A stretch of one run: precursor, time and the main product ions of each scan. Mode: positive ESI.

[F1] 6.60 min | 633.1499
{223.046, 4}
{285.999, 4}
{286.992, 5}
{300.056, 5}
{311.133, 4}
{329.228, 6}
{355.062, 4}
{357.064, 6}
{359.023, 4}
{359.054, 4}
{361.019, 5}
{449.208, 4}
{631.347, 6}
{631.405, 5}
{631.451, 6}
{631.490, 6}
{633.152, 100}

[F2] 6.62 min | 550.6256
{184.867, 4}
{193.066, 4}
{298.338, 5}
{547.441, 4}
{548.301, 3}
{550.625, 100}

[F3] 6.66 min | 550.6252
{221.140, 3}
{251.117, 3}
{298.336, 3}
{307.142, 3}
{547.389, 4}
{548.427, 3}
{550.626, 100}

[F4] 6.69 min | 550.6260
{184.870, 5}
{233.101, 3}
{298.337, 8}
{547.422, 4}
{548.430, 3}
{550.628, 100}

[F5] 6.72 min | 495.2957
{179.048, 4}
{184.869, 8}
{437.185, 4}
{441.213, 4}
{493.211, 6}
{493.275, 4}
{493.340, 5}
{495.297, 100}

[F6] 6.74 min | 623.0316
{269.924, 5}
{287.935, 5}
{289.931, 8}
{290.916, 6}
{291.927, 4}
{311.937, 4}
{329.950, 4}
{331.943, 13}
{333.938, 5}
{351.952, 10}
{353.946, 5}
{373.957, 5}
{393.964, 25}
{395.961, 4}
{413.970, 15}
{415.966, 13}
{455.984, 20}
{457.978, 7}
{475.990, 24}
{477.985, 40}
{478.982, 5}
{540.004, 100}
{541.006, 9}
{558.015, 34}
{623.031, 98}

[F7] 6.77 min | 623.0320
{269.925, 5}
{287.936, 5}
{289.931, 7}
{290.918, 4}
{331.944, 12}
{351.952, 8}
{373.959, 5}
{393.964, 21}
{395.958, 5}
{413.971, 15}
{415.967, 15}
{455.983, 20}
{457.980, 6}
{475.990, 22}
{477.986, 36}
{540.004, 100}
{541.008, 9}
{558.015, 30}
{623.032, 88}

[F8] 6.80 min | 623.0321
{287.935, 5}
{289.933, 6}
{291.927, 4}
{331.945, 11}
{351.951, 8}
{353.947, 4}
{373.957, 6}
{393.965, 19}
{413.970, 15}
{415.966, 13}
{455.983, 19}
{457.980, 8}
{475.989, 20}
{477.986, 36}
{478.986, 4}
{540.004, 100}
{541.007, 9}
{558.015, 32}
{623.032, 95}

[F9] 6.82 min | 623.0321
{125.968, 4}
{269.925, 6}
{287.937, 5}
{289.930, 7}
{290.916, 5}
{291.928, 4}
{329.949, 5}
{331.945, 14}
{351.952, 11}
{353.947, 5}
{373.958, 5}
{393.964, 28}
{395.960, 5}
{413.971, 17}
{415.967, 13}
{455.983, 21}
{457.979, 7}
{475.990, 23}
{477.985, 37}
{478.986, 5}
{540.004, 100}
{541.005, 9}
{558.014, 32}
{623.031, 96}

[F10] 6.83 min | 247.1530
{107.036, 10}
{124.063, 100}
{125.069, 5}
{148.067, 23}
{165.094, 10}

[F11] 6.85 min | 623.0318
{125.969, 4}
{269.924, 4}
{287.937, 5}
{289.932, 7}
{290.916, 4}
{291.927, 5}
{329.949, 4}
{331.944, 13}
{333.940, 5}
{351.952, 9}
{352.935, 4}
{353.947, 5}
{373.956, 4}
{393.964, 23}
{395.961, 5}
{413.970, 17}
{415.965, 14}
{455.983, 20}
{457.981, 7}
{475.990, 24}
{477.986, 39}
{478.985, 5}
{540.004, 100}
{541.007, 10}
{558.015, 36}
{623.032, 81}

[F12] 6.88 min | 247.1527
{83.032, 7}
{107.035, 12}
{120.058, 6}
{124.064, 100}
{125.065, 5}
{148.066, 27}
{165.094, 8}

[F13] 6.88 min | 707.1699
{184.870, 4}
{283.035, 3}
{286.994, 2}
{356.058, 2}
{361.017, 2}
{437.193, 2}
{495.261, 6}
{496.268, 2}
{551.331, 3}
{552.329, 2}
{607.395, 4}
{663.455, 2}
{664.463, 2}
{705.343, 2}
{705.531, 2}
{707.171, 100}

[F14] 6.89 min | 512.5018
{184.870, 7}
{209.062, 7}
{228.213, 8}
{256.249, 100}
{257.253, 26}
{274.267, 7}
{283.253, 75}
{284.256, 25}
{311.292, 9}
{493.233, 6}
{509.257, 9}
{509.312, 23}
{510.320, 15}
{512.502, 58}

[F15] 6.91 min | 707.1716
{149.025, 1}
{158.943, 1}
{184.872, 2}
{224.052, 1}
{225.029, 1}
{284.995, 1}
{286.994, 1}
{299.048, 2}
{300.056, 2}
{355.065, 2}
{356.062, 3}
{357.061, 2}
{359.021, 2}
{361.020, 1}
{363.014, 1}
{430.088, 1}
{431.084, 1}
{495.261, 2}
{496.258, 2}
{551.329, 3}
{552.334, 2}
{607.390, 2}
{705.490, 2}
{707.171, 100}

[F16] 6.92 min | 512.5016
{181.063, 6}
{184.871, 11}
{205.064, 6}
{223.081, 5}
{230.237, 5}
{256.250, 100}
{257.253, 11}
{274.259, 7}
{281.126, 6}
{283.251, 60}
{284.254, 17}
{509.252, 6}
{509.311, 30}
{510.316, 24}
{510.512, 5}
{512.497, 60}

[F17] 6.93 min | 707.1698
{139.015, 1}
{175.014, 1}
{223.049, 2}
{225.046, 1}
{281.038, 1}
{282.039, 1}
{283.035, 2}
{299.051, 2}
{300.051, 1}
{301.049, 2}
{355.056, 3}
{356.060, 2}
{357.058, 2}
{359.021, 2}
{360.017, 1}
{361.013, 1}
{431.079, 1}
{495.261, 3}
{551.331, 2}
{552.327, 2}
{607.396, 3}
{663.451, 2}
{705.379, 1}
{707.170, 100}

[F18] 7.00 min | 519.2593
{184.869, 7}
{252.862, 4}
{517.278, 4}
{517.329, 4}
{517.385, 6}
{517.435, 9}
{519.257, 100}

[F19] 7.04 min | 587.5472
{184.870, 4}
{313.162, 2}
{519.259, 12}
{520.266, 3}
{558.021, 6}
{585.442, 7}
{587.548, 100}

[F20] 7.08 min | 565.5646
{104.964, 5}
{184.870, 7}
{281.283, 15}
{282.268, 100}
{283.268, 19}
{284.278, 7}
{284.801, 4}
{299.295, 22}
{309.315, 14}
{310.300, 84}
{311.305, 21}
{312.319, 5}
{327.326, 18}
{563.378, 5}
{565.568, 5}

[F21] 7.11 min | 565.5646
{184.872, 5}
{267.254, 4}
{281.283, 18}
{282.268, 90}
{283.270, 25}
{284.281, 12}
{284.809, 4}
{299.294, 18}
{300.298, 5}
{309.318, 10}
{310.299, 100}
{311.301, 19}
{312.312, 10}
{327.329, 20}
{328.334, 6}
{563.383, 4}
{565.565, 11}

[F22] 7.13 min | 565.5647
{281.283, 10}
{282.267, 100}
{283.272, 24}
{284.283, 4}
{299.294, 19}
{300.301, 4}
{309.317, 17}
{310.300, 74}
{311.303, 22}
{312.317, 7}
{327.326, 18}
{328.328, 4}
{563.391, 5}

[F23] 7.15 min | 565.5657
{267.253, 4}
{281.284, 16}
{282.267, 100}
{283.270, 33}
{284.281, 7}
{299.294, 17}
{300.296, 7}
{309.317, 19}
{310.300, 92}
{311.303, 20}
{312.318, 5}
{327.326, 15}
{328.333, 5}
{563.380, 5}

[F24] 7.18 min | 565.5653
{281.284, 16}
{282.267, 88}
{283.271, 19}
{284.280, 7}
{299.294, 17}
{300.302, 7}
{309.316, 11}
{310.300, 100}
{311.302, 28}
{312.312, 5}
{327.327, 22}
{328.328, 4}
{563.369, 4}

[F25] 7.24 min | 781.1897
{124.063, 2}
{240.959, 3}
{284.800, 3}
{285.003, 3}
{299.052, 3}
{300.056, 3}
{355.062, 5}
{356.062, 6}
{357.058, 3}
{358.068, 3}
{359.022, 5}
{359.058, 3}
{431.078, 2}
{587.549, 2}
{607.378, 2}
{777.560, 4}
{778.581, 3}
{779.555, 3}
{781.190, 100}

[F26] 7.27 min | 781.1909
{116.120, 5}
{224.049, 2}
{226.938, 2}
{240.955, 2}
{284.998, 2}
{299.050, 3}
{342.762, 1}
{355.057, 3}
{356.062, 4}
{357.060, 2}
{358.059, 2}
{359.017, 3}
{360.033, 2}
{371.094, 2}
{495.264, 1}
{777.554, 1}
{779.544, 2}
{781.191, 100}

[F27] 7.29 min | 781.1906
{116.119, 9}
{149.021, 3}
{226.939, 2}
{281.047, 2}
{284.998, 2}
{299.043, 2}
{300.045, 2}
{301.049, 4}
{355.069, 3}
{356.063, 4}
{357.063, 4}
{359.018, 3}
{361.029, 2}
{781.189, 100}

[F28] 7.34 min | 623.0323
{167.982, 4}
{289.933, 6}
{291.929, 5}
{329.949, 6}
{331.944, 12}
{351.952, 8}
{353.945, 7}
{373.956, 5}
{393.963, 24}
{413.971, 12}
{415.965, 14}
{455.983, 20}
{457.980, 6}
{475.988, 23}
{477.986, 34}
{540.003, 100}
{541.005, 11}
{558.015, 32}
{623.031, 98}

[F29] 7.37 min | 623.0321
{204.956, 5}
{247.917, 4}
{269.923, 5}
{287.937, 6}
{289.931, 7}
{290.918, 5}
{291.927, 5}
{309.941, 6}
{331.944, 15}
{333.939, 4}
{351.952, 11}
{353.946, 5}
{373.955, 4}
{393.964, 25}
{395.958, 5}
{411.977, 4}
{413.971, 14}
{415.965, 14}
{455.983, 22}
{457.980, 8}
{475.990, 24}
{477.986, 40}
{478.989, 5}
{540.003, 100}
{541.008, 10}
{558.016, 38}
{623.031, 91}

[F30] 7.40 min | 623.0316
{269.924, 4}
{287.936, 5}
{289.932, 8}
{290.916, 6}
{291.928, 4}
{292.914, 4}
{309.941, 4}
{329.947, 5}
{331.946, 13}
{333.938, 5}
{351.950, 9}
{353.953, 5}
{373.956, 5}
{393.964, 26}
{395.962, 6}
{413.972, 17}
{415.967, 14}
{455.983, 21}
{457.982, 8}
{475.988, 23}
{477.986, 42}
{478.989, 5}
{540.004, 100}
{541.006, 10}
{558.015, 38}
{623.032, 97}

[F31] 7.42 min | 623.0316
{287.935, 5}
{289.932, 6}
{290.917, 6}
{311.937, 5}
{331.944, 8}
{333.941, 4}
{351.950, 8}
{353.946, 5}
{393.963, 21}
{413.971, 15}
{415.967, 14}
{455.983, 15}
{457.977, 8}
{475.990, 19}
{477.985, 33}
{540.004, 100}
{541.008, 8}
{558.014, 31}
{559.019, 4}
{623.033, 95}

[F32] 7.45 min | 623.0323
{125.968, 7}
{167.982, 4}
{247.921, 4}
{287.935, 4}
{289.933, 6}
{331.944, 10}
{333.943, 6}
{351.953, 12}
{352.940, 4}
{353.945, 5}
{391.966, 6}
{393.964, 23}
{413.971, 15}
{415.966, 11}
{455.983, 21}
{457.979, 6}
{475.988, 22}
{477.986, 39}
{478.985, 4}
{540.004, 100}
{541.004, 10}
{558.016, 30}
{623.032, 88}

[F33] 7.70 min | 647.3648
{90.950, 4}
{158.940, 3}
{172.961, 6}
{200.931, 2}
{240.956, 3}
{343.214, 3}
{347.171, 2}
{645.347, 3}
{645.481, 8}
{647.364, 100}

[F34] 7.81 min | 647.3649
{102.988, 2}
{158.945, 4}
{172.961, 5}
{184.871, 3}
{200.935, 2}
{226.935, 3}
{240.945, 3}
{247.150, 2}
{291.103, 3}
{329.138, 2}
{372.151, 2}
{585.514, 3}
{608.421, 12}
{609.430, 5}
{644.569, 3}
{645.374, 3}
{645.489, 6}
{645.543, 6}
{647.365, 100}

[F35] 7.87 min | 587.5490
{90.950, 3}
{134.977, 2}
{162.977, 3}
{175.014, 2}
{186.978, 2}
{200.935, 3}
{209.923, 2}
{216.903, 4}
{226.937, 3}
{239.073, 2}
{277.099, 2}
{343.208, 3}
{474.314, 5}
{519.258, 46}
{520.261, 13}
{521.271, 3}
{585.448, 8}
{585.518, 5}
{587.546, 100}

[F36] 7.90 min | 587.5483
{90.948, 4}
{104.966, 2}
{132.966, 4}
{179.047, 3}
{214.950, 2}
{216.909, 3}
{226.937, 4}
{233.024, 2}
{260.043, 3}
{311.144, 3}
{315.181, 2}
{418.248, 3}
{437.188, 2}
{474.306, 11}
{475.310, 4}
{497.278, 2}
{501.382, 2}
{517.386, 2}
{519.260, 45}
{520.261, 16}
{521.271, 3}
{530.370, 2}
{531.365, 2}
{585.279, 2}
{585.331, 3}
{585.461, 5}
{585.516, 6}
{587.549, 100}

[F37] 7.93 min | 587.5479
{90.950, 5}
{176.997, 3}
{184.870, 3}
{200.936, 4}
{226.938, 3}
{335.147, 3}
{371.149, 3}
{418.248, 4}
{451.976, 2}
{474.310, 7}
{497.269, 2}
{519.259, 55}
{520.260, 16}
{521.263, 4}
{530.364, 2}
{585.444, 15}
{585.525, 3}
{587.547, 100}

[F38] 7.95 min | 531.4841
{90.950, 8}
{158.943, 6}
{175.016, 3}
{473.399, 3}
{529.276, 5}
{529.362, 4}
{529.412, 4}
{531.484, 100}

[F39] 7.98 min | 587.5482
{90.951, 2}
{146.981, 3}
{172.960, 4}
{176.996, 3}
{193.069, 3}
{200.937, 2}
{214.951, 3}
{226.936, 4}
{237.094, 4}
{279.106, 2}
{343.224, 2}
{355.143, 2}
{498.284, 4}
{519.260, 48}
{520.263, 17}
{521.261, 3}
{585.381, 3}
{585.447, 22}
{587.547, 100}

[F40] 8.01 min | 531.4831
{90.950, 4}
{104.966, 4}
{123.019, 4}
{132.966, 3}
{158.943, 7}
{172.960, 4}
{175.015, 3}
{184.872, 2}
{329.229, 2}
{528.408, 3}
{529.397, 7}
{531.482, 100}

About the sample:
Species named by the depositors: Skin microbe isolates
Mass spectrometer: impact HD
Sample: material: culture extract of skin isolate; setting: human skin isolate; extract: SPE HLB, 100% MeOH elution; medium: TSB
Data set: Human Skin Microbiome Isolates
Repository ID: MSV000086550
